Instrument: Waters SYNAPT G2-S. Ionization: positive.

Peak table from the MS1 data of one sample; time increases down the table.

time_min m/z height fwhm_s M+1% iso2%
3.00 327.102 3.4e3 24 - -
3.00 209.078 3.2e3 28 - -
3.00 229.119 3.0e3 40 - -
3.00 345.148 2.4e3 15 - -
3.08 261.108 2.3e5 20 - -
3.08 203.105 5.8e4 17 - -
3.08 191.069 4.7e4 25 - -
3.08 157.100 3.8e4 28 - -
3.08 175.110 1.6e4 13 - -
3.08 463.153 7.9e3 20 - -
3.08 330.225 7.9e3 20 - -
3.08 129.069 5.8e3 17 - -
3.08 163.074 5.2e3 20 - -
3.08 393.112 5.1e3 20 - -
3.08 365.117 5.1e3 35 - -
3.08 128.061 3.1e3 17 - -
3.08 323.156 2.7e3 28 - -
3.08 286.106 2.6e3 24 - -
3.14 387.159 2.5e4 20 - -
3.14 449.174 6.1e3 17 - -
3.14 225.110 5.4e3 21 - -
3.14 311.145 4.7e3 21 - -
3.14 293.135 2.9e3 17 - -
3.14 247.131 2.6e3 25 - -
3.22 385.143 1.3e4 17 - -
3.22 287.144 6.7e3 20 - -
3.22 425.137 6.4e3 20 26 -
3.22 300.085 4.9e3 12 - -
3.22 209.114 3.4e3 17 - -
3.28 346.219 3.9e4 17 - -
3.28 345.149 2.5e4 17 - -
3.28 437.137 2.9e3 28 - -
3.28 473.194 2.7e3 33 - -
3.36 332.240 1.7e4 15 - -
3.36 407.090 3.3e3 24 - -
3.36 337.087 2.6e3 20 - -
3.42 221.077 2.4e4 17 - -
3.42 407.164 1.4e4 17 - -
3.42 135.080 5.6e3 17 - -
3.42 291.026 4.9e3 20 - -
